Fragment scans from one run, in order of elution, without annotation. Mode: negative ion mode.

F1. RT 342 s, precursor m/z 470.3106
(452.2893 100%) (356.2440 52%) (229.1510 35%) (301.9751 35%) (311.9986 35%) (327.9599 35%) (344.9900 35%) (71.0096 17%) (83.0480 17%) (127.0349 17%) (135.0355 17%) (141.0217 17%) (243.1630 17%) (339.2119 17%) (387.9810 17%) (421.0517 17%) (291.1458 15%) (294.0810 15%) (308.1950 15%) (319.0704 15%) (321.0515 15%) (326.0743 15%) (326.9503 15%) (327.2223 15%) (333.8446 15%) (337.1109 15%) (340.9820 15%) (346.2727 15%)

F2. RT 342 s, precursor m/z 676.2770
(61.9868 100%) (451.1991 40%) (141.0167 20%) (145.0486 20%) (187.0659 20%) (261.1235 20%) (305.1042 20%) (383.1245 20%) (407.1681 20%) (594.1811 20%) (613.2649 20%) (41.9989 17%) (78.9193 17%) (113.0257 17%) (122.9673 17%) (125.1052 17%) (126.0028 17%) (153.0515 17%) (173.0151 17%) (412.0287 17%) (430.0383 17%) (434.9335 17%) (452.0383 17%) (453.3090 17%) (454.1531 17%) (460.9557 17%) (470.0151 17%) (471.9792 17%)

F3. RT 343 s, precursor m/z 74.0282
(74.0288 100%) (45.0006 43%)

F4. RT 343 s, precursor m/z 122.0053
(42.0007 100%) (81.9477 100%) (90.0062 100%) (94.0285 100%) (59.9830 86%) (61.0192 86%) (67.0196 86%) (74.0251 86%) (78.0329 86%) (79.9538 86%)

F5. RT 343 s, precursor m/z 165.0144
(41.9989 100%) (121.9983 44%)

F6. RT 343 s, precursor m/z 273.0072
(150.0310 100%) (193.0346 38%) (59.0139 24%) (42.0007 7%) (107.0239 7%) (130.0846 5%)

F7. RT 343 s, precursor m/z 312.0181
(170.9840 100%) (149.9863 45%) (161.0017 44%) (165.0081 33%) (225.9901 28%) (268.9914 28%) (198.9781 25%) (149.0017 15%) (241.0027 15%) (121.9999 14%) (176.0095 14%) (80.9660 12%) (193.0385 11%) (214.9754 10%) (241.9810 9%) (124.0042 8%) (96.9604 6%) (41.9989 6%) (197.9922 5%) (79.9576 4%)

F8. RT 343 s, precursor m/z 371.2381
(243.1695 100%) (353.2029 76%) (83.0493 69%) (225.1627 25%) (327.2248 15%) (199.1824 12%) (100.0764 9%) (41.9998 6%) (113.0212 6%) (182.1493 6%) (221.0800 6%) (269.1551 6%) (291.2129 6%) (309.2172 6%)

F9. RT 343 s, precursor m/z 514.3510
(61.9879 100%) (371.2118 12%) (243.1651 5%) (353.2214 5%)

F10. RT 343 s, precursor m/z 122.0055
(41.9980 100%) (61.9879 86%) (66.0362 86%) (67.0323 86%)

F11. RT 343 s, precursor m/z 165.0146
(41.9989 100%) (121.9999 60%)

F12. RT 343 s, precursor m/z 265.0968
(92.0495 100%) (136.0383 100%) (177.1037 61%) (135.0567 55%) (221.0904 37%) (41.9989 31%) (59.0117 16%) (175.0859 16%) (102.0571 12%) (80.9623 8%) (85.0319 8%) (128.0332 8%) (185.0742 8%) (203.0786 8%) (247.0682 8%)

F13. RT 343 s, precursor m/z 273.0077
(150.0293 100%) (193.0327 44%) (41.9980 12%) (59.0171 12%) (107.0253 9%) (83.0493 6%) (136.0433 6%) (177.1074 6%) (191.0152 6%) (195.1471 6%)

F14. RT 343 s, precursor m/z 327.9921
(186.9621 100%) (149.9897 80%) (284.9708 80%) (161.0035 60%) (176.0095 60%) (42.0017 40%) (61.9912 40%) (193.0346 40%) (229.9643 40%) (80.9673 20%) (112.0106 20%) (124.0073 20%) (124.9999 20%) (130.0814 20%) (148.9760 20%) (161.9267 20%) (165.0478 20%) (166.0151 20%) (185.9834 20%) (192.0070 20%) (214.9548 20%) (230.9371 20%) (241.9679 20%) (243.0293 20%) (256.9776 20%) (257.9517 20%) (265.0875 20%) (57.0400 17%)

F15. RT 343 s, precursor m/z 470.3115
(452.2743 100%) (312.0010 75%) (356.2546 75%) (344.9847 50%) (61.9868 25%) (111.0237 25%) (127.0428 25%) (204.0350 25%) (214.9795 25%) (225.9880 25%) (262.0031 25%) (268.9822 25%) (301.9775 25%) (327.9599 25%) (339.1782 25%) (387.9726 25%) (426.1682 25%) (434.1308 25%) (172.0404 21%) (173.0631 21%) (175.0543 21%) (186.0888 21%) (209.9772 21%) (310.0530 21%) (319.1783 21%) (321.1950 21%) (326.1148 21%) (332.0880 21%)

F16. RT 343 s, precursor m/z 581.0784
(165.0063 100%) (290.0223 97%) (247.0019 12%) (272.9912 12%) (193.0366 9%) (470.2862 7%)

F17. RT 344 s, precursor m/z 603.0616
(290.0151 100%) (311.9960 85%) (165.0063 38%) (437.0139 33%) (247.0152 27%) (193.0346 13%) (272.9935 10%) (268.9983 8%) (506.0460 6%) (271.0003 4%) (294.9805 4%) (340.0302 4%) (351.1300 4%) (419.9911 4%) (478.0219 4%) (517.0080 4%) (540.3848 4%) (585.9882 4%)

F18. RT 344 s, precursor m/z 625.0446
(312.0010 100%) (268.9937 66%) (538.9907 26%) (582.0046 20%) (495.9836 20%) (603.2036 12%) (437.0168 9%) (458.9966 9%) (225.9880 6%) (290.0318 6%) (511.9939 6%) (555.0098 6%)

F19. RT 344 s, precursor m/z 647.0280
(560.9784 100%) (603.9805 57%) (311.9985 44%) (517.9639 34%) (164.9990 15%) (268.9937 15%) (195.0529 10%) (499.9851 10%) (506.9695 10%) (538.9712 10%) (149.9828 5%) (430.9918 5%) (437.9456 5%) (456.9936 5%) (462.9673 5%) (463.9232 5%) (474.0238 5%) (474.9789 5%) (484.9570 5%) (490.9513 5%) (496.0023 5%) (497.0764 5%) (505.9922 5%) (518.9462 5%) (521.9823 5%) (532.9752 5%) (533.9456 5%) (559.2456 5%)

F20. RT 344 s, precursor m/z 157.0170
(78.9592 100%) (59.0171 14%)

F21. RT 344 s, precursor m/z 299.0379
(223.0296 100%) (59.0128 67%) (89.0249 67%) (124.0042 67%) (149.0463 67%) (156.9917 67%) (165.0405 67%) (262.9980 67%) (61.9857 33%) (71.0131 33%) (75.0077 33%) (78.9567 33%) (80.9698 33%) (101.0035 33%) (115.0170 33%) (120.9668 33%) (127.0349 33%) (162.9835 33%) (72.9974 29%) (106.9963 29%) (112.9928 29%) (119.0348 29%) (122.0325 29%) (122.9751 29%) (130.0926 29%) (134.9701 29%) (136.0711 29%) (138.9765 29%)

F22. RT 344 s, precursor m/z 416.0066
(268.9868 100%) (61.9890 67%) (333.9703 67%) (122.9782 33%) (164.0023 33%) (170.9895 33%) (235.9786 33%) (311.1824 33%) (398.0603 33%) (398.2230 33%) (87.0039 29%) (88.0385 29%) (94.0394 29%) (100.0426 29%) (114.0559 29%) (120.9606 29%) (124.0073 29%) (136.0121 29%) (137.0219 29%) (143.0566 29%) (165.0694 29%) (178.9825 29%) (182.9943 29%) (193.0678 29%) (195.0254 29%) (207.0066 29%) (208.0289 29%) (211.9899 29%)

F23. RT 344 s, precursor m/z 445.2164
(61.9879 100%) (423.0725 36%) (128.0379 21%) (427.1841 21%) (116.9283 14%) (200.0460 14%) (59.0193 7%) (80.9673 7%) (85.0345 7%) (127.0476 7%) (145.0520 7%) (146.0455 7%) (154.0510 7%) (175.0171 7%) (223.0359 7%) (281.0016 7%) (316.1476 7%) (363.0398 7%) (367.2396 7%) (380.9709 7%) (385.2178 7%) (401.0998 7%) (68.9990 6%) (118.0479 6%) (118.9965 6%) (282.7546 6%) (284.1245 6%) (285.9680 6%)

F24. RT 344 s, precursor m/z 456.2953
(438.2662 100%) (356.2546 28%) (72.9974 14%) (83.0467 14%) (127.0365 14%) (200.0401 14%) (307.1572 14%) (374.0058 14%) (445.2071 14%) (130.0493 12%) (136.0416 12%) (136.9528 12%) (143.0432 12%) (154.0510 12%) (156.1003 12%) (170.1251 12%) (269.1343 12%) (282.0745 12%) (283.1139 12%) (284.0724 12%) (298.2236 12%) (308.9380 12%) (315.1265 12%) (320.1531 12%) (322.1099 12%) (326.0970 12%) (329.9785 12%) (331.9266 12%)

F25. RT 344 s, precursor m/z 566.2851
(199.1070 100%) (61.9901 33%) (155.1116 33%) (195.0568 33%) (311.9985 33%) (358.2228 33%) (456.2518 33%) (484.2887 33%) (500.2993 33%) (530.2566 33%) (548.1909 33%) (564.5154 33%) (179.0427 29%) (182.0355 29%) (183.0380 29%) (200.0619 29%) (202.0705 29%) (213.0880 29%) (323.9613 29%) (329.0933 29%) (330.1879 29%) (333.1285 29%) (334.4096 29%) (356.2440 29%) (365.0991 29%) (376.0006 29%) (382.1403 29%) (386.0401 29%)

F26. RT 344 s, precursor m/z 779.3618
(551.2057 100%) (533.1893 13%) (566.2496 10%) (183.0836 8%) (287.0836 5%) (305.0918 5%) (776.8056 5%) (777.6166 5%)

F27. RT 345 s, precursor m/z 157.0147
(78.9605 100%) (59.0150 36%) (41.9989 5%)

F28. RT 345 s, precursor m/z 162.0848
(98.0636 100%) (72.0460 50%) (73.0322 50%) (78.9555 50%) (144.0652 50%) (44.9996 43%) (55.0152 43%) (61.9879 43%) (74.0251 43%) (82.0699 43%) (85.0280 43%) (87.0419 43%) (88.0412 43%) (92.0508 43%) (115.9200 43%) (118.0418 43%)

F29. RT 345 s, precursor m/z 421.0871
(361.0504 100%) (241.0048 82%) (96.9604 32%) (301.0307 15%) (113.0242 9%) (119.0348 9%)

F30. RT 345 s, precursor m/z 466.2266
(421.0631 100%) (258.1074 53%) (288.1132 29%) (436.1975 19%) (182.0943 11%) (201.0869 11%) (214.0923 11%) (241.0048 11%) (361.0450 11%) (104.0356 8%) (122.9782 8%) (124.0057 8%) (127.0381 8%) (139.0560 8%) (157.1044 8%) (170.0939 8%) (197.0520 8%) (200.1037 8%) (226.1169 8%) (244.0973 8%) (301.0258 8%) (379.1764 8%) (392.1719 8%) (421.2477 8%) (422.1712 8%)

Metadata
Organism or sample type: Haliotis discus hannai
MS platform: ABI Sciex 5600 TripleTOF
Study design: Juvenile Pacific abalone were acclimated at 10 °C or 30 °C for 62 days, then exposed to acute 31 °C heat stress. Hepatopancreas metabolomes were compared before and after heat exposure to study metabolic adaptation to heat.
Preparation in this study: Hepatopancreas of three pooled abalones ground in liquid nitrogen, extracted with methanol:acetonitrile:water 2:2:1, dried and reconstituted; HILIC UHPLC (BEH Amide) on TripleTOF 6600, positive and negative mode.
Material: hepatopancreas
Method: negative ion mode, HILIC
Treatment: 31 °C acute heat for 3 hours
Acclimation: 30 °C for 62 days
Title: Metabolomics Adaptation of Juvenile Pacific Abalone Haliotis discus hannai to Heat Stress
Accession: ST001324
